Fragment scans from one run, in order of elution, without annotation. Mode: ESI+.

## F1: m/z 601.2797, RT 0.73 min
137.0687 3
154.0972 2
159.0528 6
206.1267 4
222.0847 4
225.1693 3
240.0955 3
241.1624 7
268.0911 2
269.1570 7
295.1754 2
310.1852 9
312.2019 6
326.1794 7
328.1959 44
337.1834 2
338.1783 7
355.1981 6
356.1908 100
371.1175 5
395.2026 4
399.1120 4
413.2132 8
441.2056 4
459.2176 15
469.2027 2
479.2593 6
487.2124 69
487.2925 3
491.2622 3
497.2709 5
509.2784 18
513.1889 3
521.2753 3
527.2883 18
583.2825 6

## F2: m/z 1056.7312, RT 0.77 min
122.9245 100
158.9641 15
190.9120 24
226.9518 40
242.9266 51
258.9005 33
378.9020 16
394.8778 19
412.8074 30
428.7810 22
434.7997 47
450.7731 26
452.8084 18
462.8634 16
480.7925 19
486.8111 33
502.7860 86
518.7602 54
526.8492 15
548.7769 15
554.8012 19
564.7559 31
570.7738 74
586.7473 49
616.7659 16
622.7847 15
632.7416 19
638.7604 52
654.7343 60
700.7294 22
706.7512 43
722.7238 54
738.6964 14
774.7341 35
790.7121 55
806.6833 28

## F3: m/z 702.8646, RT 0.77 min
90.9767 37
122.9245 3
158.9642 42
226.9517 100
294.9386 2
362.9261 19
430.9139 8
531.2604 3

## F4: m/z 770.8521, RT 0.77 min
90.9766 18
122.9244 7
150.9193 3
158.9641 32
226.9516 100
226.9719 2
294.9379 1
350.8353 2
362.9258 23
389.1893 3
399.1715 2
418.8221 3
430.9138 16
434.7971 3
436.7909 1
452.8109 2
455.1620 1
479.2692 18
491.2710 1
501.2502 3
502.7791 3
504.7350 2
531.2613 8
547.2568 19
555.2852 2
559.2545 5
569.2393 5
570.7786 2
577.2652 5
581.2400 2
585.2377 1
588.7412 2
597.2347 1
635.2686 5
651.2697 9
673.2469 13

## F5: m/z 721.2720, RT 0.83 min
86.0619 5
89.1093 9
113.0734 4
114.0574 3
117.1045 1
131.0844 7
159.0800 7
164.2143 1
173.0591 1
175.8411 1
184.1480 1
191.0709 3
200.1062 1
201.0537 2
218.1175 2
219.0667 4
229.1701 2
236.0922 2
247.1828 9
272.0953 6
316.2058 1
334.2171 10
359.1309 5
377.1395 4
401.2255 2
424.7600 1
447.2274 1
465.2430 16
475.2260 4
478.5465 1
535.2098 2
536.8270 1
605.3088 3
623.1348 3
623.3167 100
653.8521 1

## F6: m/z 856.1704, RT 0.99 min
234.7457 10
273.7544 8
457.1276 100
660.2170 66

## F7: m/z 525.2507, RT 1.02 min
110.0716 5
122.0721 31
123.0800 9
124.0882 12
154.0444 10
166.8778 3
235.9414 4
238.1043 3
243.1380 4
265.1150 22
283.1254 67
283.2910 4
350.0119 4
404.1913 100
519.8314 4

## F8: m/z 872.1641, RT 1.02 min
110.9510 2
153.9505 2
311.0197 3
339.0158 6
341.0266 3
357.1080 4
383.0905 6
388.1252 5
414.1059 9
427.1161 7
444.1415 20
457.0523 4
457.1252 100
458.1356 4
518.1406 49
566.1872 4
584.1995 10
658.1987 9
676.2089 61
765.9330 3

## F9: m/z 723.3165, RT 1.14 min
86.0612 100
89.1086 51
113.0725 32
114.0562 9
131.0834 25
159.0787 12
167.1185 6
186.0774 8
191.0691 14
200.1071 8
200.1423 8
201.0539 7
212.1425 6
213.0905 26
219.0638 8
224.2837 5
229.1683 8
231.1013 19
241.0864 8
246.1123 9
247.1810 53
259.0972 67
331.1326 6
334.2144 45
343.8340 6
344.1153 12
348.8114 5
359.1242 12
372.1129 20
377.1347 11
390.1243 16
465.2382 31
617.7759 5
623.3154 14
695.3284 6
705.3134 11

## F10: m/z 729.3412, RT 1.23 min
86.0611 2
89.1087 13
114.0564 2
116.0723 3
131.0837 5
150.0576 10
159.0793 5
173.0584 2
184.1468 1
185.0949 2
186.1628 2
191.0698 8
201.0532 2
203.1068 4
204.1745 7
218.0806 1
219.0654 7
227.0703 1
236.0927 2
272.0935 5
291.2090 6
298.1073 1
316.1209 3
334.1311 5
344.1159 1
394.1608 1
404.2162 1
422.2345 12
432.2195 3
492.2038 3
517.2670 1
562.2944 4
578.2841 1
579.2945 2
580.1472 2
580.3060 100

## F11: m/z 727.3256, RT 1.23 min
86.0619 3
89.1022 4
89.1092 26
114.0574 3
131.0844 9
150.0583 17
159.0802 3
167.1218 16
184.1284 5
184.1489 54
199.0761 3
209.0611 5
218.1190 15
227.0721 6
255.0677 3
268.0995 4
271.1840 9
272.0951 4
296.0956 12
314.1078 5
324.0898 3
342.1022 2
390.1502 4
402.2097 7
408.1637 4
426.1729 9
444.1845 23
472.1792 5
526.1934 3
532.2864 8
542.2704 4
560.2825 52
578.1338 3
578.1802 5
578.2933 100
709.3360 3

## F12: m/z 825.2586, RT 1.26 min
254.0217 4
265.1116 4
283.1225 19
311.0203 4
311.0802 6
326.0303 3
339.0145 7
340.1064 3
341.0312 3
357.1088 6
368.1011 5
369.0248 5
383.0896 5
384.0960 2
386.0460 4
388.1274 6
414.1082 12
427.1154 9
429.1298 6
431.0648 6
444.1412 17
445.1487 3
457.1250 100
458.1326 5
496.1007 3
500.1326 3
518.1411 31
563.2202 6
566.1874 3
570.1010 3
584.1995 14
588.1108 16
602.2086 4
658.1995 9
676.2095 27
825.2558 15

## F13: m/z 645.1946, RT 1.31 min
81.0447 3
122.0714 14
123.0794 2
139.0979 3
144.0480 15
248.0866 1
253.1127 2
265.1130 27
283.0925 1
283.1238 100
284.1267 1

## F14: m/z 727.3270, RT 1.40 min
86.0612 4
89.1085 44
113.0720 3
117.1037 4
131.0836 13
150.0573 14
155.0838 3
167.1211 5
173.0938 3
184.1476 18
199.0748 5
200.1066 4
209.0596 12
218.1175 30
227.0703 9
234.1267 3
250.0860 4
268.0974 7
278.0813 4
296.0937 24
314.1046 9
324.0890 5
390.1490 5
408.1596 9
426.1707 17
437.2590 4
444.1818 44
454.1599 3
472.1778 7
497.2398 3
532.2827 38
542.2675 7
560.2790 80
578.1768 3
578.2901 100
709.3260 5

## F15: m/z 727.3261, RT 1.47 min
86.0612 4
89.1086 45
113.0727 3
117.1039 5
131.0836 13
150.0573 14
167.1208 5
184.1478 17
199.0749 5
200.1068 4
209.0596 12
218.1175 31
227.0705 8
250.0866 3
251.1550 10
255.0653 3
268.0980 8
278.0835 3
296.0938 24
314.1050 9
324.0887 4
342.1003 4
390.1502 5
408.1596 9
426.1715 17
444.1817 46
454.1677 5
472.1761 7
497.2419 3
514.2722 4
532.2827 33
542.2656 6
560.2792 83
578.2900 100
709.3282 4
727.3364 13

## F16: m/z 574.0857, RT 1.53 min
199.9589 14
217.9686 3
251.0119 3
253.0268 3
258.9954 3
267.9932 3
270.0099 3
271.0368 6
295.9913 6
296.9995 4
298.0074 4
312.0226 7
314.0034 7
315.0096 35
317.0261 4
332.0129 53
332.9738 3
333.0200 89
343.9950 5
347.9893 4
350.0231 8
356.0122 27
357.0089 3
384.0544 4
397.0448 9
399.0426 46
411.0421 4
415.0463 4
416.0539 3
425.0584 7
441.0240 6
459.0338 18
467.1049 3
515.0715 15
556.0733 12
574.0850 100

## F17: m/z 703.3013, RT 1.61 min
86.0549 2
86.0612 11
89.1083 2
99.0930 26
112.0887 4
113.0726 5
114.0556 2
115.0882 5
116.1199 6
117.1039 2
131.0837 3
143.0840 3
150.0565 2
158.0948 3
167.1206 2
185.1065 3
186.0898 2
194.1319 3
199.1221 3
211.1590 5
246.1121 2
271.1093 4
274.1914 2
299.1041 2
316.1297 2
340.1297 2
361.2260 22
540.2961 2
585.3234 5
614.3007 9
616.3108 2
631.3260 5
641.3128 2
642.2941 7
659.1856 2
659.3235 100

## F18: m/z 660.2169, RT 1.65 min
84.0805 2
86.0599 3
89.1071 3
113.0709 2
122.0701 2
150.0542 2
161.1284 2
165.9442 1
184.1443 2
241.0864 2
255.0303 3
284.1609 2
301.0948 2
311.0197 6
311.0808 5
323.0186 3
326.0309 7
327.0723 2
338.0281 3
339.0152 12
340.1069 2
341.0309 4
356.0396 4
357.1089 10
366.0868 2
368.0995 3
369.0251 6
369.1141 2
383.0895 7
384.0957 3
414.1130 6
426.1318 2
427.1166 9
444.1414 11
457.1252 100
568.2082 2

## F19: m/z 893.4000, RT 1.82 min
114.0545 2
131.0808 14
150.0542 5
159.0758 5
167.1172 2
173.0551 1
184.1439 5
191.0655 6
218.1130 7
219.0607 4
234.1238 1
272.0876 7
285.1193 1
313.1144 1
331.1247 7
349.1352 11
359.1194 4
377.1313 3
437.2378 5
447.2170 1
489.1934 2
507.2040 30
560.2674 5
577.2936 2
595.3045 100
638.2418 2
656.2528 4
726.3402 5
744.3516 47
893.4002 5

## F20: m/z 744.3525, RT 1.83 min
86.0614 4
89.1087 19
113.0726 3
114.0568 5
131.0838 32
150.0576 10
159.0793 11
167.1209 2
173.0586 3
184.1479 7
191.0697 10
200.1071 2
218.1178 13
219.0655 7
234.1284 1
254.0824 1
272.0934 12
285.1258 2
290.1059 2
313.1207 3
331.1317 13
341.1161 2
349.1427 19
359.1268 6
377.1381 4
437.2471 8
447.2287 2
489.2038 3
507.2151 38
560.2795 2
577.3062 4
595.1475 3
595.2002 3
595.3175 100
656.2660 3
744.3620 9

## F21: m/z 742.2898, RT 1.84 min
86.0612 100
89.1085 80
113.0726 41
114.0564 13
115.0879 13
117.1039 8
131.0825 10
150.0573 11
167.1193 11
173.0581 8
184.1472 18
191.0686 14
200.1053 11
204.0693 33
205.0534 94
222.0805 29
229.1703 15
232.0639 12
247.1812 61
250.0735 13
278.0715 49
334.2153 52
335.0926 13
345.0773 17
363.0889 18
381.1000 12
391.0862 42
409.0951 14
432.1107 15
450.1232 25
460.1068 10
465.2402 15
468.1296 11
478.1142 11
593.3015 18
724.2897 9

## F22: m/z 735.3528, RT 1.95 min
86.0614 57
89.1087 64
113.0728 28
114.0568 22
115.0885 37
131.0838 19
137.0734 10
140.1458 16
143.0839 56
154.1253 15
157.1727 10
199.1480 58
200.1070 10
218.1177 11
227.0703 12
227.1434 30
229.1705 12
238.1597 12
240.1752 15
246.1136 11
247.1814 48
296.0937 10
312.1615 24
334.2154 50
340.1576 28
358.1683 17
399.1967 17
465.2413 12
560.2794 39
588.2749 34
590.2910 28
628.3433 21
645.3699 43
656.3405 10
673.3657 100
691.3767 81

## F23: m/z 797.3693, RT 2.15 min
86.0600 17
89.1074 11
98.0601 9
113.0710 9
115.0865 8
118.0488 6
122.0708 7
127.0863 8
150.0553 11
153.0661 10
155.0816 8
165.0665 7
172.0076 9
184.1432 9
187.0319 9
218.1112 9
245.1298 11
247.1760 17
273.1241 10
334.2092 14
446.1570 12
590.2813 14
739.3329 13
779.3653 19
797.3738 100

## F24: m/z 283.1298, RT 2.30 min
70.0656 3
72.0812 2
81.0452 1
84.0814 100
122.0723 2
123.0800 2
129.1034 2
130.0874 24
137.0246 52
144.0491 1
147.1142 13
220.0994 2

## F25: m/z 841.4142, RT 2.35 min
89.1076 2
98.0600 3
111.0361 1
116.0476 1
116.0706 9
122.0713 1
122.1593 2
183.1494 35
187.1080 3
211.1441 41
213.1003 4
213.1236 89
266.1157 2
326.2074 100
330.1118 41
401.1490 17
452.2093 2
516.2084 12
732.1021 2

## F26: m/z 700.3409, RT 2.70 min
84.0819 12
86.0613 13
86.0977 16
110.0730 50
115.0875 7
116.0723 17
122.0732 11
129.1039 8
150.0572 21
171.0793 9
186.0889 8
214.1015 100
224.0700 7
232.1124 47
241.1131 30
249.1011 8
252.0816 14
259.1237 71
266.1302 17
269.1086 12
270.0927 58
287.1204 29
299.1773 24
304.1467 23
323.1525 12
398.1538 15
408.2437 11
415.1812 39
436.2398 24
437.1648 7
454.1925 9
472.2034 14
551.3045 23
557.2939 18
568.2610 7
585.2906 36

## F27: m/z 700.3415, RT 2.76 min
84.0454 8
84.0819 14
86.0613 10
86.0975 9
110.0729 46
115.0882 9
116.0723 16
122.0730 15
129.1042 9
150.0574 21
155.0948 8
186.0894 7
214.1014 100
232.1124 53
241.1131 25
249.1027 11
252.0814 17
259.1239 77
266.1300 16
269.1086 11
270.0926 61
287.1200 31
299.1775 23
304.1467 25
323.1512 10
380.1427 10
397.1718 9
398.1551 15
408.2446 10
415.1807 40
436.2399 20
472.2003 9
539.2817 7
551.3052 20
557.2947 19
585.2903 44

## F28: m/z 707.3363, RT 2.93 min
84.0819 9
86.0613 24
89.1087 11
101.0721 5
115.0882 7
116.0721 6
120.0825 16
122.0732 8
127.0882 5
129.0674 5
143.0837 10
145.0784 13
145.0990 5
146.0625 7
155.0841 8
171.0795 32
177.1052 6
185.0950 6
187.1102 6
212.1068 12
213.1058 6
213.1262 6
230.1337 8
242.1182 28
258.1285 22
286.1247 70
291.2083 7
331.1679 100
345.1626 5
349.1934 11
371.1390 5
417.1501 11
422.2329 5
547.2759 6
619.2507 8
689.3389 8

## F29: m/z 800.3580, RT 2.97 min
86.0597 2
89.1070 4
127.0864 2
131.0813 3
150.0548 8
155.0814 1
159.0762 4
159.0914 18
170.0601 1
171.0763 2
187.0866 1
191.0663 2
213.1395 2
230.1650 4
246.1243 2
258.1600 4
272.0883 5
275.1869 17
359.1233 2
362.2184 9
377.1339 3
421.1360 1
475.2305 1
493.2408 13
499.1936 1
503.2255 3
517.2045 2
518.2108 2
535.2151 2
545.2021 2
588.2785 2
616.2692 2
633.2999 3
651.3098 100
782.3322 1
800.3630 5

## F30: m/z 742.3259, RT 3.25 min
84.0453 4
84.0821 9
86.0615 8
86.0977 28
98.0616 49
116.0718 4
126.0570 61
127.0883 4
129.1038 4
130.0517 6
150.0570 4
171.0788 4
195.0941 5
195.1164 92
213.1276 7
216.1023 22
217.0861 14
223.0860 4
223.1121 74
227.1069 23
228.1390 6
234.1130 7
239.1079 16
267.1030 27
324.1618 30
329.1880 9
330.1717 7
347.1992 6
352.1038 5
352.1574 100
382.1819 8
383.1859 7
396.1493 32
437.2475 7
465.2437 16
509.2315 5

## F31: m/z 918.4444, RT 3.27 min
102.0453 2
102.0540 1
115.0867 1
171.0757 1
213.1223 1
324.1531 1
333.1890 1
340.1403 1
348.1899 1
357.1792 1
368.1332 2
377.1461 1
385.1609 1
437.2395 1
445.2430 3
452.2030 1
468.1982 4
470.2433 1
476.2463 1
496.1894 2
556.2748 2
573.2981 2
611.2556 2
613.3095 1
670.3420 2
678.3338 18
685.2979 1
706.3307 2
710.3588 3
724.3397 5
805.3887 1
821.3916 14
874.4496 2
900.4396 1
901.4155 1
918.4441 100

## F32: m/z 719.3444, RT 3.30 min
84.0455 17
84.0820 11
86.0614 8
86.0977 20
98.0612 5
102.0566 19
115.0881 5
116.0724 14
120.0828 21
122.0731 6
127.0878 5
129.1036 5
130.0518 5
197.1320 24
213.0897 6
213.1033 4
213.1273 79
215.1429 32
217.1377 66
219.1378 6
225.1279 16
241.0863 18
243.1387 17
245.1331 53
259.0971 25
354.1734 20
360.1454 5
360.1987 100
372.1847 19
409.2155 4
410.2175 6
483.2177 8
501.2292 12
507.2744 7
586.3229 4
614.3166 7

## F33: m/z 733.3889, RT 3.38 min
84.0819 58
86.0612 20
86.0977 16
98.0978 32
115.0881 6
116.0717 8
122.0726 8
127.0884 14
129.1040 7
139.0888 25
150.0568 6
155.0838 10
167.1572 83
171.0791 11
183.1514 6
187.1110 39
195.1526 45
211.1118 11
212.1062 8
213.1272 11
223.1485 22
244.1343 10
251.1415 8
268.1346 21
280.1341 12
280.1714 59
327.1717 9
337.1561 14
349.2293 11
357.1840 43
369.1842 12
377.2247 13
454.2393 100
490.2753 17
523.2619 17
547.2986 35

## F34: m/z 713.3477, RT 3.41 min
84.0819 20
86.0612 18
86.0977 43
89.1085 10
102.0560 5
114.0563 7
115.0883 14
116.0721 10
122.0726 12
127.0885 15
129.1044 18
143.0836 10
150.0564 5
155.0839 25
159.0784 6
167.0953 5
171.0790 12
189.0902 14
212.1072 26
213.1277 13
216.1010 10
230.1175 6
260.7084 5
269.1648 9
272.1624 5
311.1821 5
313.1561 20
331.1676 100
355.2029 11
383.1951 7
624.2450 6
692.3562 5

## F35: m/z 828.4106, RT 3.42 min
127.0867 5
143.0817 4
155.0816 4
171.0766 10
183.1496 2
187.0714 3
187.1075 1
209.0930 1
213.1237 2
215.1395 2
226.1193 4
228.0986 1
229.1551 62
244.0923 2
268.1298 3
268.1636 1
283.1396 1
286.1409 3
286.1771 12
301.1517 1
310.1411 1
313.1147 2
353.2180 5
381.2132 3
384.1892 1
399.2247 100
402.1988 1
412.1821 2
430.1938 3
528.2680 2
543.2397 2
582.2534 2
585.2829 2
600.2609 2
684.3555 2
828.4061 16

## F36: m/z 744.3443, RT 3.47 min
84.0458 4
84.0826 11
86.0620 8
86.0919 5
86.0983 18
89.1089 5
98.0617 4
116.0729 6
122.0737 5
126.0579 14
127.0889 5
129.1044 5
130.0524 5
131.0844 5
154.0529 5
155.0838 4
171.0807 7
189.0901 4
213.1287 11
216.1036 20
217.0875 12
223.1138 45
227.1085 12
234.1127 4
251.0765 6
251.1091 80
329.1909 8
330.1730 7
347.1969 4
352.1593 14
376.2010 14
380.1563 100
465.2471 6
493.2429 30
708.3302 5
709.3157 5

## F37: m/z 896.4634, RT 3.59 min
110.0705 9
116.0699 14
120.0801 14
129.1016 10
155.0923 7
191.0810 12
213.1228 19
214.1261 9
222.1233 12
240.1339 18
263.1386 31
266.1244 13
267.1277 8
346.1509 21
347.1538 18
348.1564 7
359.2077 10
363.1770 19
364.1800 20
365.1828 8
369.1925 24
387.2038 63
446.2158 8
447.2169 11
448.2191 7
474.2096 29
475.2128 50
476.2148 36
502.2663 100
572.2673 10
573.2663 9
657.3552 8
658.3572 15
684.3449 9
685.3491 32
686.3524 58

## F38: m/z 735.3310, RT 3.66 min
84.0451 9
84.0820 39
86.0614 36
86.0979 24
88.0766 9
89.1087 53
110.0724 12
114.0563 14
115.0879 14
116.0725 25
120.0820 15
122.0728 16
127.0881 11
129.1046 20
143.0834 17
144.0470 100
155.0839 13
169.0640 9
171.0798 25
189.0901 13
191.0689 14
197.0598 10
203.1053 18
204.1748 22
213.1282 22
226.1237 11
241.1026 29
242.1187 10
291.2049 17
314.1200 36
409.1254 19
427.1341 25
445.1443 16
514.1630 13
619.1353 9
717.3331 11

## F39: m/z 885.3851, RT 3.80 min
116.0704 10
195.1133 4
213.1230 6
216.0981 16
217.0820 8
227.1028 40
228.1345 6
234.1091 5
267.0980 17
285.1085 58
295.0931 27
296.1604 7
313.0616 4
313.1035 100
324.1556 29
329.1822 10
340.1872 4
347.1939 8
364.1497 5
392.1463 9
409.2460 4
410.1565 63
454.2308 5
455.2509 5
489.2388 6
493.1923 7
511.2036 16
521.1865 21
539.1979 100
573.2870 4
624.2871 10
634.2686 5
652.2810 43
670.3417 7
867.3661 6
868.3602 5

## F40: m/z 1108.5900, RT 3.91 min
116.0708 10
126.1430 3
169.1332 4
171.0759 6
181.8065 3
183.1496 45
199.1080 6
211.1445 28
213.1240 5
215.1395 7
217.1190 44
239.2827 4
241.1193 6
268.1671 6
284.1994 5
294.1834 13
309.8277 4
312.1933 78
312.2331 4
383.1935 7
384.2520 4
409.2467 10
427.2574 100
496.2775 13
498.2553 7
516.8027 4
526.3228 5
579.3140 13
597.3270 83
599.6616 5
623.3025 4
712.3902 94
765.9917 5

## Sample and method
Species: Burkholderia
MS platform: Orbitrap ID-X
Extract: XAD resin
Method: Orbitrap ID-X LC-MS/MS
Data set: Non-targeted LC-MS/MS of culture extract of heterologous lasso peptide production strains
